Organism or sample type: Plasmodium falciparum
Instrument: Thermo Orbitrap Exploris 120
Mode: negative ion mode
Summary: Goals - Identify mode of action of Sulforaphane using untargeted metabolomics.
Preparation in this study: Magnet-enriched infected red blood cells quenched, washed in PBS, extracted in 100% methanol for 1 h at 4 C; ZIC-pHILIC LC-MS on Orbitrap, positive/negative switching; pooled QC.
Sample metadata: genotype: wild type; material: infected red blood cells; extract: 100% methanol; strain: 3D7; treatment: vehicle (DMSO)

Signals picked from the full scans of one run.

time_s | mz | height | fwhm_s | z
202 | 300.193 | 1.8e5 | 5 | -
202 | 225.113 | 1.4e5 | 15 | -
202 | 167.071 | 1.2e5 | 13 | -
202 | 197.082 | 1.0e5 | 7 | -
202 | 127.076 | 9.0e4 | 14 | -
203 | 229.156 | 6.1e5 | 4 | -
203 | 744.539 | 5.8e5 | 6 | -
203 | 189.113 | 5.5e5 | 6 | -
203 | 468.246 | 5.3e5 | 4 | -
203 | 254.103 | 4.9e5 | 4 | -
203 | 407.280 | 4.0e5 | 4 | -
203 | 408.225 | 4.0e5 | 4 | -
203 | 413.241 | 3.0e5 | 3 | -
203 | 330.204 | 2.9e5 | 5 | -
203 | 464.302 | 2.9e5 | 4 | -
203 | 157.087 | 2.8e5 | 5 | -
203 | 239.092 | 2.4e5 | 6 | -
203 | 187.097 | 2.4e5 | 6 | -
203 | 215.092 | 2.3e5 | 10 | -
203 | 241.108 | 2.3e5 | 5 | -
203 | 134.061 | 2.2e5 | 4 | -
203 | 669.337 | 2.2e5 | 4 | -
203 | 227.092 | 2.0e5 | 5 | -
203 | 286.177 | 2.0e5 | 4 | -
203 | 183.103 | 1.9e5 | 9 | -
203 | 257.151 | 1.8e5 | 5 | -
203 | 199.098 | 1.7e5 | 9 | -
203 | 214.145 | 1.6e5 | 4 | -
203 | 196.061 | 1.5e5 | 13 | -
203 | 169.087 | 1.4e5 | 13 | -
203 | 257.139 | 1.2e5 | 7 | -
203 | 269.103 | 1.2e5 | 9 | -
203 | 301.166 | 1.1e5 | 4 | -
203 | 143.071 | 1.1e5 | 40 | -
204 | 688.332 | 7.6e5 | 3 | -
204 | 498.257 | 6.6e5 | 4 | 1
204 | 454.231 | 6.1e5 | 4 | -
204 | 241.144 | 5.1e5 | 4 | -
204 | 272.162 | 4.0e5 | 4 | -
204 | 227.129 | 3.8e5 | 5 | -
204 | 287.150 | 3.2e5 | 4 | -
204 | 229.145 | 2.8e5 | 4 | -
204 | 70.481 | 2.4e5 | 4 | -
204 | 243.124 | 2.2e5 | 7 | -
204 | 525.235 | 2.2e5 | 4 | -
204 | 564.316 | 2.0e5 | 3 | -
204 | 639.344 | 1.9e5 | 6 | -
204 | 257.103 | 1.9e5 | 8 | -
204 | 215.140 | 1.9e5 | 4 | -
204 | 259.119 | 1.9e5 | 5 | -
204 | 236.614 | 1.9e5 | 4 | -
204 | 273.134 | 1.7e5 | 5 | -
204 | 299.150 | 1.7e5 | 5 | -
204 | 217.108 | 1.6e5 | 5 | -
204 | 180.067 | 1.6e5 | 5 | -
204 | 547.317 | 1.5e5 | 5 | -
204 | 257.176 | 1.5e5 | 6 | -
204 | 591.343 | 1.5e5 | 5 | -
204 | 210.077 | 1.5e5 | 3 | -
204 | 229.108 | 1.4e5 | 10 | -
204 | 311.114 | 1.3e5 | 9 | -
204 | 211.098 | 1.3e5 | 9 | -
204 | 201.077 | 1.3e5 | 12 | -
204 | 245.103 | 1.2e5 | 5 | -
204 | 215.129 | 1.2e5 | 10 | -
204 | 297.134 | 1.2e5 | 16 | -
204 | 285.134 | 1.1e5 | 10 | -
204 | 243.087 | 1.1e5 | 5 | -
204 | 170.082 | 1.1e5 | 39 | -
204 | 345.109 | 8.1e4 | 5 | -
204 | 255.087 | 7.3e4 | 8 | -
205 | 226.108 | 2.1e5 | 5 | -
205 | 440.251 | 1.2e5 | 5 | -
205 | 187.061 | 1.0e5 | 24 | -
205 | 125.899 | 9.5e4 | 41 | -
205 | 84.009 | 9.1e4 | 69 | -
205 | 306.077 | 8.1e4 | 55 | -
206 | 143.035 | 1.1e5 | 15 | -
207 | 695.508 | 2.8e5 | 11 | -
208 | 796.522 | 9.5e4 | 16 | -
208 | 284.210 | 7.0e4 | 24 | -
208 | 225.168 | 6.8e4 | 9 | -
208 | 82.057 | 6.5e4 | 51 | -
209 | 169.098 | 1.8e5 | 52 | -
209 | 310.130 | 1.2e5 | 26 | -
210 | 609.510 | 8.5e4 | 42 | -
210 | 91.040 | 7.2e4 | 67 | -
210 | 867.559 | 7.1e4 | 14 | -
210 | 386.204 | 6.4e4 | 6 | -
210 | 267.114 | 8.6e4 | 29 | -
210 | 327.233 | 7.8e4 | 28 | -
210 | 633.474 | 6.8e4 | 6 | -
211 | 799.550 | 9.6e4 | 26 | -
211 | 790.560 | 7.2e4 | 24 | -
211 | 91.398 | 6.8e4 | 60 | -
211 | 733.503 | 6.6e4 | 21 | -
211 | 165.019 | 6.4e4 | 22 | -
212 | 255.242 | 7.4e4 | 8 | -
212 | 762.539 | 7.4e4 | 24 | -
212 | 562.521 | 6.9e4 | 41 | -
214 | 739.512 | 5.9e5 | 63 | -
214 | 93.020 | 8.0e4 | 9 | -
214 | 330.252 | 7.3e4 | 43 | -
214 | 191.020 | 6.5e4 | 45 | -
215 | 281.240 | 1.1e5 | 13 | -
215 | 128.035 | 1.1e5 | 156 | -
216 | 672.470 | 6.7e4 | 44 | -
217 | 187.007 | 3.2e5 | 27 | -
217 | 190.054 | 2.2e5 | 36 | -
217 | 688.524 | 7.5e4 | 68 | -
217 | 86.173 | 6.6e4 | 45 | -
218 | 79.391 | 8.2e4 | 55 | -
218 | 649.505 | 7.4e4 | 28 | -
218 | 412.220 | 6.5e4 | 12 | -
219 | 633.510 | 6.6e4 | 42 | -
220 | 201.124 | 2.5e5 | 41 | -
220 | 255.241 | 6.9e4 | 18 | -
220 | 377.135 | 6.8e4 | 25 | -
221 | 93.020 | 8.6e4 | 9 | -
221 | 359.125 | 7.1e4 | 26 | -
221 | 328.156 | 6.4e4 | 30 | -
222 | 136.040 | 2.0e5 | 46 | -
222 | 101.024 | 1.2e5 | 153 | -
223 | 309.222 | 6.5e4 | 43 | -
224 | 231.135 | 7.0e4 | 38 | -
225 | 255.224 | 7.5e4 | 26 | -
226 | 281.238 | 8.5e4 | 37 | -
227 | 93.020 | 6.6e4 | 12 | -
231 | 270.252 | 7.9e4 | 76 | -
231 | 116.072 | 6.7e4 | 153 | -
232 | 818.594 | 1.0e5 | 31 | -
232 | 93.020 | 8.3e4 | 9 | -
232 | 79.726 | 6.9e4 | 99 | -
234 | 874.615 | 6.4e4 | 108 | -
238 | 639.558 | 1.1e5 | 58 | -
238 | 281.240 | 1.1e5 | 17 | -
239 | 79.615 | 2.0e5 | 143 | -
240 | 644.599 | 6.3e5 | 133 | -
240 | 758.571 | 1.2e5 | 48 | -
240 | 619.587 | 1.0e5 | 67 | -
240 | 103.040 | 7.9e4 | 53 | -
241 | 719.533 | 9.8e4 | 72 | -
241 | 281.259 | 8.9e4 | 72 | -
241 | 93.020 | 7.9e4 | 11 | -
241 | 255.242 | 6.7e4 | 17 | -
243 | 469.340 | 1.1e5 | 51 | -
244 | 132.868 | 1.1e5 | 59 | -
245 | 353.049 | 1.3e5 | 27 | -
246 | 82.505 | 7.6e4 | 95 | -
246 | 417.199 | 7.5e4 | 32 | -
246 | 172.040 | 6.9e4 | 45 | -
247 | 164.035 | 1.3e5 | 59 | -
247 | 731.543 | 1.1e5 | 82 | -
247 | 267.146 | 9.8e4 | 36 | -
248 | 779.580 | 9.4e4 | 102 | -
250 | 187.109 | 8.9e4 | 44 | -
251 | 730.540 | 2.2e5 | 102 | -
251 | 283.256 | 2.0e5 | 16 | -
251 | 96.009 | 1.2e5 | 133 | -
251 | 681.531 | 9.4e4 | 56 | -
251 | 134.865 | 6.4e4 | 42 | -
252 | 93.001 | 7.0e4 | 27 | -
252 | 102.056 | 1.1e5 | 114 | -
252 | 983.732 | 7.3e4 | 67 | -
253 | 217.119 | 1.6e5 | 47 | -
253 | 632.599 | 9.6e4 | 77 | -
253 | 130.051 | 6.5e4 | 77 | -
255 | 700.529 | 1.2e5 | 83 | -
256 | 792.557 | 2.7e5 | 83 | 1
258 | 88.040 | 9.5e4 | 124 | -
258 | 93.020 | 6.5e4 | 6 | -
259 | 645.602 | 3.0e5 | 131 | -
259 | 295.264 | 7.2e4 | 95 | -
259 | 620.599 | 6.4e4 | 74 | -
260 | 647.618 | 6.1e5 | 85 | 1
261 | 94.290 | 2.1e5 | 91 | -
261 | 283.256 | 1.6e5 | 20 | -
263 | 666.540 | 2.2e5 | 90 | -
263 | 1011.763 | 2.1e5 | 84 | -
263 | 1009.748 | 1.4e5 | 70 | -
263 | 255.224 | 7.1e4 | 71 | -
263 | 618.583 | 2.1e5 | 75 | -
263 | 726.545 | 8.8e4 | 96 | -
264 | 93.020 | 7.7e4 | 5 | -
267 | 1010.751 | 9.4e4 | 77 | -
268 | 93.020 | 7.1e4 | 6 | -
271 | 769.559 | 1.2e5 | 90 | -
271 | 93.020 | 6.6e4 | 13 | -
272 | 1012.767 | 1.4e5 | 69 | -
272 | 138.056 | 1.1e5 | 31 | -
275 | 746.562 | 1.5e5 | 92 | -
276 | 665.538 | 4.8e5 | 87 | -
277 | 649.634 | 6.8e4 | 79 | -
280 | 752.556 | 8.5e4 | 33 | -
281 | 632.635 | 1.1e5 | 51 | -
281 | 728.560 | 8.6e4 | 69 | -
283 | 283.256 | 1.4e5 | 20 | -
283 | 648.631 | 8.6e4 | 70 | -
290 | 745.559 | 5.5e5 | 104 | -
290 | 862.618 | 2.1e5 | 73 | 1
290 | 415.183 | 8.2e4 | 26 | -
294 | 809.574 | 6.4e4 | 43 | -
296 | 985.747 | 6.9e4 | 90 | -
298 | 75.007 | 2.1e5 | 20 | -
299 | 283.256 | 1.2e5 | 7 | -
299 | 103.999 | 9.1e4 | 73 | -
303 | 77.013 | 2.1e5 | 76 | -
304 | 93.020 | 7.4e4 | 15 | -
304 | 143.035 | 6.5e4 | 49 | -
309 | 225.124 | 1.1e5 | 191 | -
316 | 641.573 | 2.1e5 | 75 | -
320 | 92.022 | 9.2e4 | 146 | -
326 | 239.060 | 4.2e5 | 116 | -
326 | 806.498 | 1.1e5 | 30 | -
326 | 832.513 | 6.5e4 | 31 | -
327 | 833.519 | 9.7e4 | 39 | -
329 | 293.186 | 7.4e4 | 9 | -
330 | 642.576 | 1.1e5 | 68 | -
330 | 339.185 | 8.1e4 | 48 | -
330 | 93.020 | 7.9e4 | 13 | -
332 | 211.134 | 6.4e4 | 58 | -
333 | 496.307 | 8.8e4 | 60 | -
334 | 194.869 | 6.6e4 | 40 | -
335 | 125.900 | 1.3e5 | 49 | -
335 | 285.134 | 1.2e5 | 40 | -
335 | 108.996 | 1.2e5 | 70 | -
335 | 883.535 | 8.1e4 | 28 | -
335 | 280.183 | 8.0e4 | 62 | -
335 | 277.174 | 7.9e4 | 35 | -
335 | 255.224 | 6.4e4 | 58 | -
336 | 295.183 | 1.7e5 | 42 | -
337 | 133.087 | 2.1e5 | 31 | -
337 | 313.078 | 1.9e5 | 73 | -
337 | 421.227 | 1.2e5 | 56 | -
337 | 157.051 | 8.3e4 | 40 | -
337 | 127.897 | 6.4e4 | 42 | -
339 | 132.929 | 2.1e5 | 41 | -
339 | 175.098 | 8.3e4 | 26 | -
339 | 953.858 | 7.5e4 | 28 | -
339 | 214.833 | 7.1e4 | 26 | -
341 | 199.145 | 8.3e4 | 97 | -
341 | 481.332 | 7.2e4 | 36 | -
342 | 205.160 | 3.8e5 | 68 | -
342 | 404.761 | 1.4e5 | 28 | -
342 | 780.483 | 7.1e4 | 38 | -
343 | 75.010 | 1.8e5 | 7 | -
343 | 75.011 | 1.4e5 | 6 | -
344 | 379.753 | 7.1e4 | 21 | -
345 | 130.931 | 4.6e5 | 41 | -
345 | 75.010 | 1.9e5 | 16 | -
345 | 75.011 | 8.9e4 | 16 | -
345 | 212.835 | 7.6e4 | 35 | -
346 | 189.132 | 1.3e5 | 43 | -
346 | 405.263 | 8.3e4 | 42 | -
347 | 435.227 | 1.1e5 | 36 | -
347 | 213.186 | 9.3e4 | 22 | -
347 | 311.223 | 6.6e4 | 36 | -
348 | 221.155 | 6.5e5 | 68 | -
348 | 293.195 | 3.1e5 | 79 | -
348 | 309.170 | 1.7e5 | 52 | -
348 | 462.246 | 1.7e5 | 43 | -
348 | 277.145 | 1.2e5 | 54 | -
348 | 293.165 | 7.7e4 | 22 | -
348 | 705.473 | 7.3e4 | 48 | -
348 | 293.165 | 6.9e4 | 9 | -
348 | 93.020 | 6.9e4 | 8 | -
348 | 239.140 | 4.9e5 | 58 | -
348 | 228.205 | 4.6e5 | 56 | -
348 | 90.010 | 1.6e5 | 143 | -
348 | 392.761 | 1.5e5 | 9 | -
348 | 220.147 | 1.5e5 | 49 | -
348 | 293.187 | 9.4e4 | 25 | -
348 | 206.163 | 7.4e4 | 27 | -
348 | 200.174 | 6.6e4 | 14 | -
349 | 271.228 | 1.3e5 | 45 | -
349 | 390.273 | 6.6e4 | 24 | -
350 | 91.030 | 3.6e5 | 58 | -
350 | 135.971 | 2.6e5 | 25 | -
350 | 144.965 | 2.1e5 | 77 | -
350 | 328.155 | 1.6e5 | 48 | -
350 | 279.191 | 1.1e5 | 26 | -
350 | 230.155 | 1.0e5 | 31 | -
350 | 209.155 | 8.0e4 | 54 | -
350 | 661.395 | 7.7e4 | 55 | -
350 | 277.176 | 6.7e4 | 20 | -
352 | 292.192 | 1.4e5 | 47 | -
352 | 393.769 | 1.2e5 | 37 | 2
352 | 222.158 | 1.2e5 | 41 | -
352 | 233.155 | 7.1e4 | 29 | -
353 | 221.082 | 4.4e5 | 57 | -
353 | 691.458 | 1.6e5 | 30 | -
353 | 382.206 | 1.2e5 | 38 | -
353 | 76.970 | 1.0e5 | 81 | -
353 | 625.418 | 1.0e5 | 28 | -
353 | 77.014 | 8.6e4 | 15 | -
354 | 418.187 | 9.0e4 | 25 | -
354 | 250.145 | 7.7e4 | 26 | -
354 | 207.012 | 7.4e4 | 29 | -
354 | 368.227 | 6.4e4 | 52 | -
354 | 305.179 | 6.4e4 | 6 | -
356 | 235.121 | 5.6e5 | 55 | 1
356 | 253.145 | 1.1e5 | 54 | -
356 | 314.140 | 7.1e4 | 27 | -
356 | 251.096 | 6.8e4 | 56 | -
356 | 112.052 | 6.6e4 | 13 | -
357 | 180.034 | 2.2e5 | 13 | -
357 | 859.535 | 1.0e5 | 61 | -
357 | 222.085 | 6.9e4 | 40 | -
357 | 93.020 | 6.7e4 | 4 | -
358 | 327.181 | 3.7e5 | 26 | -
358 | 319.231 | 3.4e5 | 94 | -
358 | 571.368 | 1.2e5 | 41 | -
358 | 585.383 | 8.2e4 | 37 | -
358 | 536.505 | 6.4e4 | 12 | -
358 | 367.224 | 3.3e5 | 42 | -
358 | 854.676 | 1.1e5 | 13 | -
359 | 381.203 | 5.7e5 | 50 | -
359 | 782.498 | 2.6e5 | 59 | 1
359 | 161.046 | 1.3e5 | 36 | -
359 | 361.260 | 1.1e5 | 24 | -
359 | 311.169 | 9.2e4 | 46 | -
359 | 863.622 | 6.6e4 | 7 | -
360 | 389.270 | 2.2e5 | 53 | -
360 | 237.109 | 1.2e5 | 57 | -
360 | 802.581 | 1.2e5 | 11 | -
360 | 236.129 | 9.6e4 | 26 | -
360 | 728.525 | 8.3e4 | 16 | -
360 | 261.113 | 8.3e4 | 29 | -
361 | 784.514 | 6.7e5 | 55 | -
361 | 861.550 | 4.2e5 | 63 | -
361 | 674.485 | 2.4e5 | 16 | -
361 | 495.323 | 1.9e5 | 43 | -
361 | 196.984 | 1.8e5 | 52 | -
361 | 325.156 | 1.6e5 | 22 | -
361 | 391.297 | 1.6e5 | 17 | -
361 | 87.617 | 1.1e5 | 36 | -
361 | 262.145 | 8.2e4 | 33 | -
361 | 719.533 | 8.0e4 | 22 | -
361 | 209.095 | 7.4e4 | 32 | -
361 | 196.867 | 7.0e4 | 43 | -
362 | 306.219 | 4.7e5 | 75 | -
362 | 842.556 | 3.4e5 | 22 | -
362 | 94.290 | 2.4e5 | 15 | -
362 | 91.287 | 2.0e5 | 17 | -
362 | 132.992 | 1.6e5 | 31 | -
362 | 307.211 | 1.4e5 | 62 | -
362 | 299.259 | 8.1e4 | 69 | -
362 | 780.483 | 6.4e4 | 9 | -
363 | 342.134 | 1.7e5 | 46 | -
363 | 849.660 | 1.5e5 | 15 | -
363 | 267.109 | 1.4e5 | 25 | -
363 | 207.139 | 1.2e5 | 36 | -
363 | 145.087 | 1.1e5 | 11 | -
363 | 94.402 | 9.8e4 | 16 | -
363 | 865.572 | 9.2e4 | 42 | -
363 | 806.591 | 6.8e4 | 5 | -
364 | 777.578 | 3.4e5 | 15 | -
364 | 701.514 | 3.2e5 | 22 | 1
364 | 845.575 | 3.2e5 | 17 | -
364 | 203.869 | 2.1e5 | 12 | -
364 | 213.161 | 1.9e5 | 16 | -
364 | 816.540 | 1.8e5 | 12 | 1
364 | 105.936 | 1.7e5 | 17 | -
364 | 885.550 | 1.6e5 | 16 | -
364 | 776.560 | 1.2e5 | 13 | -
364 | 210.114 | 1.0e5 | 21 | -
364 | 199.007 | 9.2e4 | 6 | -
364 | 107.934 | 8.8e4 | 17 | -
364 | 92.022 | 8.3e4 | 20 | -
364 | 729.562 | 7.9e4 | 8 | -
364 | 328.185 | 7.6e4 | 22 | -
364 | 317.139 | 6.6e4 | 27 | -
364 | 888.690 | 6.6e4 | 27 | -
365 | 116.934 | 7.5e5 | 24 | -
365 | 863.566 | 6.2e5 | 64 | -
365 | 812.541 | 4.1e5 | 65 | 1
365 | 793.609 | 3.8e5 | 11 | 1
365 | 269.103 | 3.6e5 | 12 | -
365 | 792.538 | 3.4e5 | 13 | 1
365 | 823.583 | 3.1e5 | 19 | -
365 | 785.517 | 3.1e5 | 51 | -
365 | 861.670 | 2.7e5 | 12 | 1
365 | 129.092 | 2.0e5 | 10 | -
365 | 111.000 | 1.7e5 | 100 | -
365 | 829.608 | 1.5e5 | 21 | -
365 | 983.720 | 1.0e5 | 11 | -
365 | 840.540 | 9.8e4 | 17 | -
365 | 701.561 | 9.5e4 | 5 | -
365 | 769.558 | 7.8e4 | 9 | -
366 | 819.559 | 7.2e5 | 19 | -
366 | 834.530 | 6.5e5 | 62 | -
366 | 836.544 | 6.4e5 | 61 | 1
366 | 749.546 | 6.0e5 | 11 | -
366 | 808.514 | 5.7e5 | 66 | 1
366 | 750.546 | 5.3e5 | 15 | -
366 | 91.176 | 5.0e5 | 18 | -
366 | 84.841 | 4.5e5 | 12 | -
366 | 265.148 | 3.4e5 | 70 | -
366 | 699.497 | 3.4e5 | 16 | 1
366 | 726.581 | 3.1e5 | 11 | 1
